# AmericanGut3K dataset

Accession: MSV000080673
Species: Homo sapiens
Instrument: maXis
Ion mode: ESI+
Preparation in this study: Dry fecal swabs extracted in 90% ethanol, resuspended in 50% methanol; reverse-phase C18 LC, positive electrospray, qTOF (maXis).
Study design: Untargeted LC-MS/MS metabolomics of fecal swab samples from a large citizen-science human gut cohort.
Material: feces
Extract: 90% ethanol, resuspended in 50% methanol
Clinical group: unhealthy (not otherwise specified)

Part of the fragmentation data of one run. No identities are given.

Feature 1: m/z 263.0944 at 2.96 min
103.0403	5
115.0063	5
138.9709	4
146.0390	9
155.0430	4
159.0474	13
161.0631	12
168.0533	19
174.0734	6
177.0420	4
181.0573	15
189.0428	5
190.0656	6
203.0740	15
207.0514	4
212.0752	4
225.0849	10
233.0721	6
234.0926	14
240.0933	8
251.0810	4
263.0949	100

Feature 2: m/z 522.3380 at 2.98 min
87.0423	3
89.0582	42
133.0843	44
177.1103	20
221.1352	8
265.1627	4
459.2795	3
503.3057	100
504.3080	22
505.3110	6
520.3318	90
522.3374	5

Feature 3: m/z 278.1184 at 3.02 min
139.0516	5
145.0178	7
146.0420	9
152.0582	5
159.0476	10
161.0613	11
168.0520	20
174.0732	7
181.0518	3
183.0762	10
196.0839	4
203.0730	9
205.0891	9
207.0516	8
218.0993	3
225.0905	6
227.1019	17
233.0644	6
247.0499	3
249.1156	15
251.0804	9
278.1193	100

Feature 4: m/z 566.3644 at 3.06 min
87.0425	3
89.0582	34
133.0840	33
177.1106	14
221.1363	6
547.3320	69
548.3348	18
549.3365	3
564.3585	100
566.3643	5

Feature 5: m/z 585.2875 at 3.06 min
108.9955	1
115.0442	1
133.0814	1
155.0693	1
196.1293	1
249.0363	1
277.0767	1
289.3563	1
307.7036	1
350.1239	1
363.1228	1
481.2458	1
525.2918	1
526.2907	1
582.3152	1
583.2911	20
585.2886	100

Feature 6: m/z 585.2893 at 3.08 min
525.2870	14
526.2922	4
583.2929	100
585.2941	8

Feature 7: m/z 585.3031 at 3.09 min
525.2881	13
526.2919	4
583.2937	100
585.2976	6

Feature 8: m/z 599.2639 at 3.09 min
155.0677	1
163.0276	1
189.0403	2
203.0538	2
207.0530	1
233.0673	2
251.0760	2
277.0910	2
319.1015	1
321.1221	1
340.1225	1
423.1906	1
453.2049	1
481.2649	1
497.2292	1
539.2720	5
541.2653	1
586.3625	1
596.3625	1
597.2231	2
597.2726	24
599.2639	100

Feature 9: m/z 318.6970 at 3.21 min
80.0541	18
87.0428	4
89.0581	100
90.0623	4
102.0664	26
111.0715	4
124.0784	23
133.0841	90
134.0884	4
146.0918	9
155.0971	23
177.1102	37
196.0926	4
199.1252	6
221.1365	7

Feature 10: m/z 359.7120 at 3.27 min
89.0579	100
90.0616	8
133.0834	70
144.0753	46
166.0882	57
177.1112	36
188.1007	43
189.0400	10
207.0530	8
210.1151	34
221.1364	10
232.1297	16
233.0735	9
240.1104	7
251.0774	7
254.1418	16
262.1272	7
276.1560	8
337.1692	20
337.6758	7
351.2015	33
351.7029	13

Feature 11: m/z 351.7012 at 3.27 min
89.0582	100
90.0623	4
103.0710	3
122.0643	4
133.0843	57
134.0846	3
144.0751	70
166.0888	47
177.1107	31
178.1117	5
188.1015	39
203.0719	3
210.1126	11
217.1008	4
221.1372	14
225.0862	4
232.1280	6
247.0993	3
265.1604	4
291.1234	3
351.7038	3

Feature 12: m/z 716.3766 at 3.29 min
657.3687	40
658.3700	14
659.3736	3
716.3768	100

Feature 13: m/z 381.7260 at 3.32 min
89.0578	100
102.0664	8
133.0842	95
134.0840	10
144.0751	45
166.0878	60
177.1103	43
188.1017	58
189.0408	8
207.0514	10
210.1156	30
221.1365	9
232.1271	14
251.0795	9
254.1425	9
277.0938	9
283.1729	8
359.1800	13
362.2209	10
362.7209	8
373.2126	61
373.7107	14

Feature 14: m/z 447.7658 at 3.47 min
89.0583	95
133.0838	100
144.0771	22
155.0983	7
166.0881	40
177.1105	45
188.1019	38
199.1236	11
210.1150	29
221.1359	16
232.1299	26
243.1497	10
254.1420	28
276.1530	9
395.2263	6
428.2634	17
428.7622	11
436.7733	8
437.2755	9
439.2536	69
439.7524	19
440.2548	9

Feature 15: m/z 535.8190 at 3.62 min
89.0578	81
133.0845	100
144.0755	21
166.0881	23
177.1102	53
188.1024	21
210.1150	28
221.1355	21
232.1292	23
243.1510	10
254.1405	18
265.1628	9
276.1536	13
298.1667	10
516.3152	10
524.8306	28
525.3310	19
527.3053	73
527.8077	49
528.3115	13
533.3400	10
535.8171	69

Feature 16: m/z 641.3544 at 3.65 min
126.0886	4
136.0741	4
150.0895	8
168.1001	22
178.0839	6
196.0948	12
275.1749	9
293.1839	8
303.1691	20
304.1737	3
321.1791	100
322.1829	21
641.3536	6

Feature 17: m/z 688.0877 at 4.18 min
80.0523	14
87.0411	12
89.0584	95
102.0655	13
117.0888	10
124.0784	22
133.0846	100
144.0756	22
146.0921	17
155.0986	18
166.0883	18
177.1105	66
188.1016	13
199.1223	21
210.1136	11
221.1373	32
232.1273	12
243.1508	16
254.1411	9
265.1634	19
686.0927	9
686.4222	18

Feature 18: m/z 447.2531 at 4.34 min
89.0570	4
119.0813	5
121.0626	5
133.0989	5
144.0836	4
161.1314	4
193.0472	6
237.0751	6
238.0761	3
255.2185	5
271.2022	12
272.2112	4
331.1729	3
359.0751	5
385.0905	3
386.1014	4
411.2924	3
428.3140	23
429.3133	13
430.3268	5
445.2849	5
447.2561	100

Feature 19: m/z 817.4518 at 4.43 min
147.0776	5
267.1718	9
295.2018	8
313.2151	23
341.2106	12
342.2116	5
355.2223	3
359.2207	100
360.2228	25
361.2245	4
441.2234	4
461.2554	6

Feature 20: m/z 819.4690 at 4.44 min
267.1729	7
295.2049	9
313.2160	9
314.2202	4
323.2004	4
341.2094	13
342.2128	4
355.2285	6
359.2208	100
360.2238	27
361.2359	9
385.2002	3
461.2544	20
462.2534	4

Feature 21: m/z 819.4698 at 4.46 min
89.0574	9
147.0796	9
177.1088	6
177.1251	6
199.1300	6
203.1366	6
267.1741	7
313.2186	14
339.1968	10
340.1909	7
341.2123	16
345.2427	7
356.2316	6
357.2045	20
359.2199	100
360.2207	16
361.2345	39
362.2355	7
363.2501	15
367.1849	6
425.2334	9
461.2518	24

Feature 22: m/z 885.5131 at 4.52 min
155.0692	3
199.1213	3
343.1630	25
344.1658	10
377.2084	3
468.2459	3
508.2366	3
509.2509	6
510.2569	10
517.3226	4
561.3073	3
633.3296	3
634.3463	3
635.3423	23
636.3492	8
759.4266	3
760.4210	15
761.4184	10
762.4218	4
882.4766	3
883.4941	22
885.5133	100

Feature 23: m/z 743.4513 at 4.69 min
155.0686	4
159.1146	5
211.1118	5
293.1865	4
297.2153	5
319.1675	5
319.2040	6
337.2157	24
338.2111	6
343.2312	5
361.2402	15
362.2403	8
365.2087	20
366.2155	11
383.1593	5
383.2192	100
384.1017	5
384.2189	14
385.2392	7
435.2306	5
740.3868	4
741.4375	8

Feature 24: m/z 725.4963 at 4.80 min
171.1149	9
185.1316	14
251.1794	9
269.1883	56
270.1914	12
271.2030	22
281.2275	9
297.2177	28
298.2225	12
299.2339	22
315.2351	11
317.2438	10
325.2123	44
327.2271	26
343.2256	100
344.2289	26
345.2433	70
346.2462	16
361.2367	90
362.2371	23
363.2501	58
364.2573	14

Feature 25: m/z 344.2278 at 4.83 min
121.0641	23
121.1003	19
122.0663	13
145.0972	12
147.0790	14
147.1135	17
159.1153	22
173.1332	21
185.1320	18
187.1120	23
240.2294	72
241.1515	13
241.2340	23
269.1892	100
270.1915	18
271.2047	23
297.2220	32
299.2324	12
307.2151	20
325.2164	40
327.2326	36
344.2304	13

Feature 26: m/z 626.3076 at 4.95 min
166.0890	5
212.9175	4
227.9242	4
241.1725	6
245.9328	5
246.9193	5
247.9298	5
267.9373	5
289.9431	4
345.1807	16
346.1794	6
365.0941	4
470.2609	13
532.1795	8
536.1771	7
559.0279	5
595.3484	26
596.3477	10
597.3536	5
622.0180	6
623.0319	100
624.0357	28

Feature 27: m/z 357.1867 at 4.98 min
77.0051	5
95.0894	5
119.0834	4
121.0648	8
127.0825	5
129.0332	5
135.1136	6
158.0571	5
159.0766	5
161.1237	4
171.1431	6
173.1332	5
179.1380	4
187.0506	8
265.1752	6
274.7772	5
313.1562	6
339.1955	10
355.1011	6
355.1605	6
355.1907	10
357.1880	100

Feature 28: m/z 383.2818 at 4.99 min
171.1361	100
172.1397	12
365.2522	13
366.2540	4

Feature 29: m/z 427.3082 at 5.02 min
171.1365	100
172.1403	12
409.2767	13
410.2815	4

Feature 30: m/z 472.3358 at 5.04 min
89.0584	3
171.1359	100
172.1396	12
453.3043	16
454.3087	4
470.3323	11

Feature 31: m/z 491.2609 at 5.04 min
80.0564	5
115.0517	6
121.1149	4
135.1138	6
159.1118	5
165.0849	5
171.1372	5
177.1173	6
191.1813	4
233.0818	4
247.1476	4
313.2140	5
373.7301	6
395.2391	4
428.3441	5
442.3353	4
443.3316	4
473.2809	5
473.3628	4
487.5492	4
489.2642	43
491.2612	100

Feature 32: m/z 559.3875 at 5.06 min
89.0583	5
133.0838	6
171.1363	100
172.1400	11
177.1102	3
541.3578	25
542.3622	8
559.3872	16

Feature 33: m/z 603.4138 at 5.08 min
89.0579	3
133.0837	6
171.1363	100
172.1399	10
585.3849	17
586.3867	5
603.4144	17

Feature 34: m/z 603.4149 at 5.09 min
89.0584	5
133.0840	6
171.1362	100
172.1402	11
585.3848	23
586.3889	7
603.4142	25

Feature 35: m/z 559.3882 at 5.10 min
89.0579	4
133.0835	6
171.1362	100
172.1405	11
541.3583	16
542.3575	4
559.3899	9

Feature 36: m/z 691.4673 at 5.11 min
89.0582	7
121.0634	4
133.0845	7
171.1364	100
172.1397	11
343.2269	3
344.2286	6
345.2320	5
673.4386	11
674.4449	4
691.4678	23

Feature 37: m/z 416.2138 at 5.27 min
103.0480	7
119.0834	100
120.0855	11
135.0785	16
397.3134	3
414.3337	6
416.2087	4

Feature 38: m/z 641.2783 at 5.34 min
133.0853	5
133.1053	5
152.0662	5
165.0908	5
177.1125	5
199.1472	18
200.1476	4
323.2553	4
326.2555	13
330.2054	5
399.2108	5
401.2153	6
461.2320	6
482.1442	5
519.2595	5
521.2589	4
579.2784	7
581.2568	33
582.2652	9
638.2982	7
639.3041	26
641.2753	100

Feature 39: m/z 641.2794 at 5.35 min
133.0842	4
145.0990	5
157.0969	5
199.1469	31
200.1513	10
259.1664	9
313.2719	4
325.2493	4
339.1907	4
399.2122	4
401.1910	7
519.2521	7
520.2603	4
521.2346	13
560.2698	4
579.2751	5
580.2915	5
581.2618	15
582.2611	8
583.2651	4
639.2998	24
641.2800	100

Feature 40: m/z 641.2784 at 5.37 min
105.0686	3
128.0572	4
131.0841	4
133.0972	4
143.0820	4
145.0987	5
157.1007	5
199.1467	14
257.1899	4
259.1703	4
330.2108	4
461.2144	5
482.1451	4
519.2538	6
521.2330	11
579.2756	13
581.2605	12
581.3052	4
582.2596	8
639.2980	82
639.4607	4
641.2800	100

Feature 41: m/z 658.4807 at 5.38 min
89.0568	7
102.0685	6
117.0895	100
118.0930	11
126.0628	6
175.0947	8
175.1322	95
176.1353	12
197.1536	9
233.1734	47
271.1255	6
291.2121	28
349.2568	11
355.2357	7
359.2198	8
455.6666	7
475.7744	6
595.3072	7
596.3094	6
655.2787	16
656.3252	8
656.3577	7

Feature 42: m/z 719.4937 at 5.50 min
145.0974	4
147.1129	4
175.1454	5
181.1208	4
187.1463	5
189.1630	4
213.1607	4
215.1788	7
225.1606	11
247.1680	5
285.1877	4
285.2213	4
337.2491	10
339.2679	4
355.2628	32
356.2660	12
357.2772	100
358.2816	21
373.2719	35
374.2732	6
375.2859	8
645.3163	5

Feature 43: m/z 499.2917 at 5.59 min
117.0680	6
131.0829	5
133.1002	6
143.0839	7
145.0995	9
155.0096	8
155.1407	28
159.1163	4
173.0187	6
173.1505	12
201.1607	7
241.1927	5
261.1819	7
319.2256	8
320.2286	4
325.2725	100
326.2757	22
327.2786	6
461.2724	7
496.2606	9
497.2437	18
499.2886	6

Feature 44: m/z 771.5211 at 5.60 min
133.0831	5
135.0790	4
147.0779	6
173.0960	4
175.1463	4
185.0910	3
197.0934	4
253.1559	4
267.1711	7
381.2827	7
391.2625	16
392.2653	6
409.2734	100
410.2773	37
411.2781	3
427.2849	44
428.2842	16
429.2948	4
449.2630	9
649.3154	3
769.3621	9

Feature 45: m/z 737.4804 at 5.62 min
121.0632	34
122.0664	4
135.0788	4
135.1143	11
147.0788	7
173.0953	5
189.1628	4
269.1875	19
323.2344	6
333.2202	4
351.2315	8
369.2415	100
370.2438	32
371.2504	3

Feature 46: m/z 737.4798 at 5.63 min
121.0629	35
135.0788	4
135.1155	9
147.0788	6
161.0948	4
173.0943	4
189.1616	6
217.1573	3
235.1688	3
269.1888	17
270.1916	4
323.2361	6
333.2192	3
351.2306	10
369.2417	100
370.2448	32
371.2477	5

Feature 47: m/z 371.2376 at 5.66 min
81.0677	1
95.0848	1
121.0627	23
122.0671	3
133.0996	1
135.0777	2
135.1148	4
147.0772	4
147.1134	1
161.0948	3
173.0957	4
189.1607	1
235.1670	2
269.1879	6
270.1923	2
323.2375	3
324.2408	1
333.2219	1
351.2335	4
352.2350	2
369.2409	8
371.2387	100

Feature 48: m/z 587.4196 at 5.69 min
89.0580	4
133.0839	5
177.1105	3
199.1675	100
200.1714	12
569.3882	19
570.3926	6
587.4200	18

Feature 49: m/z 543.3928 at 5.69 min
89.0582	4
133.0844	3
199.1674	100
200.1709	12
525.3629	18
526.3654	5
543.3923	8

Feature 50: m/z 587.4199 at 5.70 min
89.0582	5
133.0844	5
199.1675	100
200.1712	12
569.3889	23
570.3934	7
587.4196	21

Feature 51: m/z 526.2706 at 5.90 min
95.0827	7
107.0831	8
119.0848	11
121.1009	11
133.0984	10
147.1154	19
161.1324	10
203.1781	28
285.1806	14
345.2017	36
346.2059	10
353.3019	10
354.3103	7
405.2227	65
406.2271	18
463.2678	13
465.2443	82
466.2548	13
467.2520	6
523.2877	24
524.2928	13
526.2726	100

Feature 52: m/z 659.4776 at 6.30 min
89.0584	6
133.0839	7
177.1106	3
227.1989	100
228.2025	16
641.4464	11
642.4498	4
659.4771	17

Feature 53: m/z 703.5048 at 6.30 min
89.0583	7
133.0840	8
177.1105	3
227.1991	100
228.2023	13
685.4750	9
686.4765	3
703.5049	22

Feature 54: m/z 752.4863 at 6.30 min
89.0578	2
133.0840	3
177.1092	2
227.1977	2
228.2013	2
265.1670	1
359.2927	3
551.3035	3
749.4553	2
749.9601	2
752.4860	100

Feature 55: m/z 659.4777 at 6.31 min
89.0584	6
133.0839	7
227.1991	100
228.2024	16
641.4480	11
642.4516	3
659.4770	18

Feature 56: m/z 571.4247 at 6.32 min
89.0583	4
133.0840	5
177.1108	3
227.1992	100
228.2025	16
553.3953	21
554.3964	6
571.4243	12

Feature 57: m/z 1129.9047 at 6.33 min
149.1310	4
177.1621	3
195.1361	5
209.1526	3
249.1847	4
263.1991	4
323.2725	5
341.2830	12
359.2936	100
360.2970	25
361.2997	3
735.5946	6
736.5993	4
753.6050	30
754.6086	15
755.6122	4

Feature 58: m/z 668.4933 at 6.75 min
89.0555	15
133.0983	11
177.1226	8
203.1773	8
307.2619	25
325.2727	49
427.2829	24
428.2772	12
487.3002	20
545.3416	15
546.3469	9
547.3187	38
548.3318	23
605.3650	11
606.3766	9
607.3434	100
608.3478	27
633.4589	10
665.3896	84
665.8934	9
666.3935	38
668.4900	57

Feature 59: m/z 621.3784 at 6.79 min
243.9380	9
245.9347	21
247.9305	13
267.9379	9
269.9356	10
289.9412	12
290.9271	11
331.9516	20
351.9606	12
355.2621	100
356.2655	30
373.2720	27
374.2735	11
393.9694	25
413.9758	11
455.9881	14
475.9944	17
477.9858	20
540.0059	41
541.0026	9
558.0164	20
619.4381	12

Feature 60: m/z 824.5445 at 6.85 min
255.2303	3
256.2325	2
595.3290	3
820.5966	3
821.5954	1
824.5447	100

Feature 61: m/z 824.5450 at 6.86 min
255.2311	4
256.2349	3
595.3300	2
820.5910	3
821.5963	1
824.5447	100

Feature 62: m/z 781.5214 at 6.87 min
779.5144	100
781.5224	10

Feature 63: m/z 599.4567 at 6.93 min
133.0836	4
255.2305	100
256.2336	17
581.4264	12
582.4299	4
599.4572	10
